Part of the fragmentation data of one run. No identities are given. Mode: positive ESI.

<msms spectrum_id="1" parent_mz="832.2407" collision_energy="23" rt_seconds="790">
<mz>102.1278 128.8340 175.0880 221.0842 239.0955 281.0511 299.0614 355.0698 373.0811 415.0353 428.2760 429.0903 503.1068 550.5287</mz>
<intensity>12.6 7.0 6.8 11.6 16.2 15.6 32.1 100.0 9.7 12.9 6.6 18.7 11.4 7.2</intensity>
</msms>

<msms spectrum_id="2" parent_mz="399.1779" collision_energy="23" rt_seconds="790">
<mz>116.1070 127.1118 134.1176 380.3523 399.1778</mz>
<intensity>0.9 0.6 1.6 0.6 100.0</intensity>
</msms>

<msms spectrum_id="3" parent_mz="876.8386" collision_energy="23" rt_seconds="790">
<mz>279.7289 359.2227 563.5396 575.5037 577.5150 578.5228 579.5341 602.5184 603.5308 604.5351</mz>
<intensity>3.4 3.3 9.1 10.9 100.0 14.9 12.1 4.3 63.2 3.5</intensity>
</msms>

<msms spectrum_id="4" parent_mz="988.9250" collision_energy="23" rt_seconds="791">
<mz>103.1311 221.0847 295.1022 299.0622 355.0693 399.0877 677.7946 850.2753 948.9518</mz>
<intensity>80.5 100.0 63.2 76.7 69.5 55.3 59.0 66.4 60.1</intensity>
</msms>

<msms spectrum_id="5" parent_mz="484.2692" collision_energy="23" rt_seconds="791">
<mz>52.0705 53.9360 95.1267 107.9668 133.0859 399.1781 467.3565 484.2753</mz>
<intensity>5.9 5.3 7.0 15.3 16.6 26.0 13.7 100.0</intensity>
</msms>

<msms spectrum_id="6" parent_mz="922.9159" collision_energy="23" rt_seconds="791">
<mz>102.1276 202.0886 672.0887</mz>
<intensity>100.0 3.0 2.2</intensity>
</msms>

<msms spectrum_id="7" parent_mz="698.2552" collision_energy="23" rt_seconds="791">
<mz>87.9660 102.1275 105.8463 222.8802 239.0950 295.1034 299.0627 369.1234 422.4838 497.6776 509.4559 537.4876 561.9028 652.5203</mz>
<intensity>20.8 100.0 25.6 20.0 23.4 65.0 26.1 36.9 18.9 20.5 48.4 31.5 18.8 19.0</intensity>
</msms>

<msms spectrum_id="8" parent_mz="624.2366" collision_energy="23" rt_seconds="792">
<mz>174.9223 187.0009 219.2415 335.1759 407.7863</mz>
<intensity>61.2 100.0 73.4 90.3 69.6</intensity>
</msms>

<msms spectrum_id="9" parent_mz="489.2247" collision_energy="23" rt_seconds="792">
<mz>57.9836 114.1010 209.7661 286.8737 346.2365 418.9946 433.2508 489.2250</mz>
<intensity>1.0 1.1 1.1 1.2 1.2 1.5 2.2 100.0</intensity>
</msms>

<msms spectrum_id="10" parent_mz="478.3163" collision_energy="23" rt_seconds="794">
<mz>59.9479 241.1656 272.7063 289.9437 325.1518 349.4106 354.9142 464.8637 470.4893</mz>
<intensity>77.6 87.3 98.8 80.0 95.7 98.2 100.0 97.5 91.8</intensity>
</msms>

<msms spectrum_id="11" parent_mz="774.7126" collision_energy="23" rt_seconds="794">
<mz>100.0806 112.9060 184.0735 369.3523 500.2474</mz>
<intensity>14.6 15.6 100.0 25.7 14.3</intensity>
</msms>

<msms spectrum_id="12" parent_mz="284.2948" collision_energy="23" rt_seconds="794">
<mz>284.2946</mz>
<intensity>100.0</intensity>
</msms>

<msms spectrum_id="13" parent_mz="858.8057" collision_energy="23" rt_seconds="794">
<mz>102.1277 107.0136 111.0496 624.8915</mz>
<intensity>100.0 17.7 19.3 18.8</intensity>
</msms>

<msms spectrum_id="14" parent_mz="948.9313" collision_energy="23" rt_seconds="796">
<mz>102.1277 143.9426 278.2589 290.1636 391.7964 648.5994 699.9592</mz>
<intensity>100.0 2.6 2.5 2.3 2.7 3.1 2.8</intensity>
</msms>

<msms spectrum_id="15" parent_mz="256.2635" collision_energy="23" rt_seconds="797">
<mz>256.1860 256.2632</mz>
<intensity>0.7 100.0</intensity>
</msms>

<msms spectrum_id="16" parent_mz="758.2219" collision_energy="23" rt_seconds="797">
<mz>149.0454 167.0556 184.0735 221.0848 239.0952 281.0511 295.1035 299.0616 355.0700 359.0285 415.0367 429.0885 503.1071 758.2241</mz>
<intensity>8.2 10.3 9.5 12.6 17.2 26.1 8.1 100.0 38.5 33.4 48.9 56.9 55.3 7.6</intensity>
</msms>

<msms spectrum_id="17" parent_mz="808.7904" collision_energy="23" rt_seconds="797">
<mz>102.1279 202.9493 258.8459 441.7906 571.7210 656.5204</mz>
<intensity>100.0 72.2 64.0 81.9 81.9 96.4</intensity>
</msms>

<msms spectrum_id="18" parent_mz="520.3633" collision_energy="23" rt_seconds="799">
<mz>55.9028 90.0342 168.1659 267.0994 453.2237</mz>
<intensity>95.8 99.1 98.4 94.6 100.0</intensity>
</msms>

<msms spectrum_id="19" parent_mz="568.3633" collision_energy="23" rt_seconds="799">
<mz>103.9387 201.9265 263.0243 483.2724</mz>
<intensity>53.3 60.6 57.0 100.0</intensity>
</msms>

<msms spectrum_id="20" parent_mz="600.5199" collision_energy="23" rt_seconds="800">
<mz>93.9916 103.1129 289.7007 306.3126 306.3354</mz>
<intensity>72.3 72.4 78.8 85.1 100.0</intensity>
</msms>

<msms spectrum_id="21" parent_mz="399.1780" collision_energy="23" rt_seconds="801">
<mz>116.1069 134.1174 135.1209 380.3527 381.3546 399.1777</mz>
<intensity>1.2 1.6 0.5 1.0 0.9 100.0</intensity>
</msms>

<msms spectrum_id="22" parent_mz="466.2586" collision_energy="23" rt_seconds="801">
<mz>50.3662 51.6945 61.2135 62.7181 72.7502 74.3167 77.7114 94.3168 104.1082 104.1500 105.2833 120.5061 137.1181</mz>
<intensity>83.1 81.0 83.1 100.0 88.1 84.6 80.2 78.7 99.1 90.7 81.2 77.7 75.4</intensity>
</msms>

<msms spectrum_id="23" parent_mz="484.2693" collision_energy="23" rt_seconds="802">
<mz>89.0596 107.9670 149.9508 176.8578 327.2012 332.0951 399.1776 467.3585 484.2751</mz>
<intensity>10.8 16.5 7.3 6.5 8.7 6.9 28.4 13.6 100.0</intensity>
</msms>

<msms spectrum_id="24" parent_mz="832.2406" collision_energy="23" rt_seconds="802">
<mz>221.0849 239.0954 281.0503 299.0625 317.0942 355.0702 359.0297 415.0372 429.0900 503.1053 565.2607 778.5325</mz>
<intensity>14.7 17.8 10.8 25.5 6.7 100.0 10.5 12.8 16.9 6.6 5.8 6.7</intensity>
</msms>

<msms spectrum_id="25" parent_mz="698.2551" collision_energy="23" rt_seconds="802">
<mz>102.1278 160.1775 196.1491 239.0946 283.6945 295.1032 300.9842 369.1216 425.3619 431.0142 481.4253 509.4562 537.4848 547.8108</mz>
<intensity>100.0 24.2 23.7 49.4 24.3 61.0 26.3 60.6 25.7 23.4 36.8 48.9 27.6 25.7</intensity>
</msms>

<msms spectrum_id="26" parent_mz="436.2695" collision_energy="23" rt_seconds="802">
<mz>51.9690 82.1152 87.0415 95.0322 105.1342 120.8650 129.1725 207.2460 256.2825</mz>
<intensity>83.3 79.9 100.0 98.1 88.9 79.2 80.1 93.9 85.7</intensity>
</msms>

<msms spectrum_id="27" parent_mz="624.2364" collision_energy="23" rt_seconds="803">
<mz>76.9043 106.1178 113.9696 171.8060 205.9082 239.0956 255.7734 286.0452 595.6308</mz>
<intensity>69.8 90.5 73.8 84.2 100.0 97.5 84.9 86.2 83.9</intensity>
</msms>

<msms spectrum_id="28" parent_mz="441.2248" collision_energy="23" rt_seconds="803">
<mz>86.9320 145.8705 151.0280 223.2105 263.0883 384.1184 441.2244</mz>
<intensity>0.6 0.6 0.6 0.7 0.6 0.7 100.0</intensity>
</msms>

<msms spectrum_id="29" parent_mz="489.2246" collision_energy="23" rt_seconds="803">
<mz>80.9616 200.9103 218.2722 377.1878 433.2498 489.2250</mz>
<intensity>1.0 1.0 1.1 2.2 1.3 100.0</intensity>
</msms>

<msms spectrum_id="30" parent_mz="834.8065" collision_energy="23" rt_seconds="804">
<mz>102.1280 202.0886 222.0028 239.0957 281.0526 299.0621 309.0666 355.0702 356.0710 357.0698 424.0540 431.0860 556.7549 747.4944</mz>
<intensity>51.7 27.7 15.1 20.8 18.9 27.1 14.7 100.0 83.6 52.2 19.5 18.4 15.5 26.6</intensity>
</msms>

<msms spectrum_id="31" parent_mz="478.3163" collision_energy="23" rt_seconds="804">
<mz>57.0356 58.9291 133.9253 381.7311 394.6968 403.2220</mz>
<intensity>100.0 92.1 95.4 85.9 96.4 90.5</intensity>
</msms>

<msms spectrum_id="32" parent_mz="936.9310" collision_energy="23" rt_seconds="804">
<mz>102.1277 105.9080 131.9661 193.9215 202.0657 230.0930 265.3224 347.7997 354.1103 474.0380 557.2708</mz>
<intensity>100.0 2.7 2.6 2.3 3.5 2.6 2.9 2.8 2.5 3.3 2.5</intensity>
</msms>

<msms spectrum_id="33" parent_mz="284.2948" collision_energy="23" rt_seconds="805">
<mz>284.2945</mz>
<intensity>100.0</intensity>
</msms>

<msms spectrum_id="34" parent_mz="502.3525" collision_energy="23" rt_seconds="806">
<mz>53.8941 60.9790 61.8918 89.9532 146.1093 186.9897 281.0533 295.9306 299.0613 394.1747 415.0370</mz>
<intensity>37.7 39.3 46.4 44.2 36.0 54.5 45.8 36.5 100.0 39.6 86.7</intensity>
</msms>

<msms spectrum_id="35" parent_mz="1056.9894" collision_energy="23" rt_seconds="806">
<mz>155.9233 380.0266 496.4393 580.2761 608.0375 853.9509</mz>
<intensity>100.0 87.6 92.3 92.4 95.9 99.3</intensity>
</msms>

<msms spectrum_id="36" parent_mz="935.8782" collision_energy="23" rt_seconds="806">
<mz>102.1276 551.5020 552.5080 566.5219 580.5386 606.5519 608.5668 634.5869 636.6015 647.5981 648.6014 661.6133 662.6157 690.6481</mz>
<intensity>44.2 21.2 28.6 13.4 15.3 12.1 15.1 30.5 14.1 13.1 38.3 37.2 100.0 13.9</intensity>
</msms>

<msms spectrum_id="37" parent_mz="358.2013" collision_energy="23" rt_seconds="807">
<mz>302.8469 358.2016</mz>
<intensity>42.1 100.0</intensity>
</msms>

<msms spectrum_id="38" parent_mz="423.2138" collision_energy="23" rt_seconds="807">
<mz>61.0165 89.0597 94.0787 133.0861 183.7994 229.7662 261.1317 358.9031 423.2141</mz>
<intensity>1.4 2.4 1.1 2.5 1.2 1.2 1.2 1.3 100.0</intensity>
</msms>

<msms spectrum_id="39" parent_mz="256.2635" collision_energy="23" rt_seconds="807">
<mz>256.1859 256.2633</mz>
<intensity>0.7 100.0</intensity>
</msms>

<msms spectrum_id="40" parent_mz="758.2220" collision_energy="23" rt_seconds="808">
<mz>149.0450 184.0735 221.0844 225.0432 239.0953 281.0509 299.0617 341.0183 355.0703 359.0283 415.0367 429.0886 503.1080 758.2206</mz>
<intensity>13.3 14.3 18.5 14.4 15.6 24.7 100.0 9.9 44.4 35.6 42.9 71.4 57.2 11.0</intensity>
</msms>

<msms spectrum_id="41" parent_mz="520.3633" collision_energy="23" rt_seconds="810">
<mz>98.8973 118.9029 131.0694 161.0819 168.0401 222.0969 231.2697 396.3434 479.4264</mz>
<intensity>83.1 75.1 81.4 100.0 81.7 95.9 98.7 85.5 80.9</intensity>
</msms>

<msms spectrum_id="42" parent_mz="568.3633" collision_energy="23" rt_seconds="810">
<mz>168.0704 223.0572 233.9846 243.1479 367.3145 483.2721</mz>
<intensity>37.4 46.1 37.2 39.4 39.7 100.0</intensity>
</msms>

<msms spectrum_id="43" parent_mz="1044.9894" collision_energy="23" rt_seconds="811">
<mz>119.6703 126.5134 167.7141 204.6415 205.4644 220.3751 223.9594 390.9125 487.6262</mz>
<intensity>78.3 98.6 72.5 77.9 72.2 72.3 79.0 100.0 82.3</intensity>
</msms>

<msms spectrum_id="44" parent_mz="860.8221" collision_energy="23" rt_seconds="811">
<mz>102.1277 113.1278 117.8826 218.7443 342.7268 616.7712</mz>
<intensity>100.0 9.8 11.1 10.2 10.5 11.2</intensity>
</msms>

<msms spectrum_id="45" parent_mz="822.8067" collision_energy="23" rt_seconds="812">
<mz>234.8681 239.1147 397.1237 397.1558 463.6971 518.9028 549.4865 606.4149 631.0233 691.9798</mz>
<intensity>66.4 64.8 66.6 61.8 74.9 64.6 100.0 65.6 67.0 66.7</intensity>
</msms>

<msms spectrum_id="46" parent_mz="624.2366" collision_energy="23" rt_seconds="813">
<mz>346.2834 392.9005 425.2889 551.1343</mz>
<intensity>100.0 74.3 79.9 79.3</intensity>
</msms>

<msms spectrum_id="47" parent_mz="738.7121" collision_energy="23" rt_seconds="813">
<mz>113.1515 233.1474 242.2978 375.4518 454.6708</mz>
<intensity>78.7 91.7 100.0 72.7 79.7</intensity>
</msms>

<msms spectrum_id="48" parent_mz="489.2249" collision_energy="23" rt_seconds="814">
<mz>77.9803 185.8707 330.0483 400.9850 418.9957 433.2508 489.2251</mz>
<intensity>0.9 0.8 1.1 1.1 1.0 2.3 100.0</intensity>
</msms>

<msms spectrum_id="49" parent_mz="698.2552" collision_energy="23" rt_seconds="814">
<mz>102.1277 136.1202 210.1163 221.0847 239.0950 295.1031 369.1230 397.3317 509.4562 537.4874</mz>
<intensity>100.0 23.3 18.3 48.1 43.9 53.9 49.0 31.1 46.9 39.6</intensity>
</msms>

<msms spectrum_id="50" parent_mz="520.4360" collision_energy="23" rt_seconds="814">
<mz>111.1233 124.8817 162.8757 197.8918 308.0418 329.1345 330.8449 470.8277</mz>
<intensity>100.0 79.2 77.4 84.7 98.6 81.0 78.6 88.3</intensity>
</msms>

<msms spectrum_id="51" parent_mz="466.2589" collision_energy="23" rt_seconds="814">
<mz>105.9555 107.9668 129.0001 181.0722 292.7769 381.9236</mz>
<intensity>68.8 100.0 70.8 65.6 64.6 73.3</intensity>
</msms>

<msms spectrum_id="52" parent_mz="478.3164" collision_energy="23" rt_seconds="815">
<mz>95.0769 110.9093 117.9920 152.9617 169.1976 201.8185 347.0146 378.6700</mz>
<intensity>76.9 67.4 69.8 73.1 70.7 100.0 71.4 79.2</intensity>
</msms>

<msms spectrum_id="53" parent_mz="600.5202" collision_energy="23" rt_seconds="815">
<mz>191.7942 202.0655 413.9728 415.2537 490.4832 532.6235</mz>
<intensity>61.7 100.0 69.3 75.1 56.3 57.3</intensity>
</msms>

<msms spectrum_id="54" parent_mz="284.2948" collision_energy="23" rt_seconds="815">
<mz>284.2946</mz>
<intensity>100.0</intensity>
</msms>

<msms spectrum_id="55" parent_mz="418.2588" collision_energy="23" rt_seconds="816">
<mz>57.2183 74.4140 101.5825 114.5424 120.4515 181.3013 205.7414 206.2889 370.1026 389.6949</mz>
<intensity>75.3 73.9 71.4 100.0 84.7 80.9 94.7 82.2 80.2 81.8</intensity>
</msms>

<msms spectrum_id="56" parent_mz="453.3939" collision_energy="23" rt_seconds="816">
<mz>56.9592 57.0699 81.0699 85.1013 95.0855 104.8876 155.1428 167.7912 183.1749 184.0753 272.7068 453.3939</mz>
<intensity>2.8 4.1 9.4 4.1 5.2 3.1 5.9 2.8 6.5 2.9 3.5 100.0</intensity>
</msms>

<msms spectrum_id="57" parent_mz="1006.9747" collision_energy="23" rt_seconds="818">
<mz>264.0186 351.7694 395.3570 577.7769 634.4509 721.5469</mz>
<intensity>100.0 86.0 88.2 89.4 93.5 96.0</intensity>
</msms>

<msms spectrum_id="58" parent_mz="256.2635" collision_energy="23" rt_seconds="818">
<mz>256.2633</mz>
<intensity>100.0</intensity>
</msms>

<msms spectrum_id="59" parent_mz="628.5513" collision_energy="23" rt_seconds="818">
<mz>98.9843 120.8650 124.0341 138.1396 397.2798 423.7962 424.0060 537.8063</mz>
<intensity>97.3 91.2 93.0 82.4 89.6 88.9 100.0 89.5</intensity>
</msms>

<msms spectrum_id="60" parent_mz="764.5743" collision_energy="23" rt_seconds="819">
<mz>102.1277 104.9886 121.9898 142.0980 186.8055 607.3924 641.9698 663.4543 687.0031</mz>
<intensity>100.0 5.0 4.9 4.9 4.9 12.7 5.6 22.9 5.2</intensity>
</msms>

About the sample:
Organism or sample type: Homo sapiens
Acquired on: Thermo Orbitrap Exploris 240
Preparation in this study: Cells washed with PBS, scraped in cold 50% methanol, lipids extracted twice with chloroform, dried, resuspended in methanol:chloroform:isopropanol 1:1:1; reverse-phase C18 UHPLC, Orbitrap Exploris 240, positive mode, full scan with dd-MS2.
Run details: material: cultured fibroblast cells; strain: HFF-hTERT fibroblasts; treatment: HCMV infection (TB40/E-GFP); time: 48 hours post infection; sample source: Primary human fibroblast cells (HFF)
Data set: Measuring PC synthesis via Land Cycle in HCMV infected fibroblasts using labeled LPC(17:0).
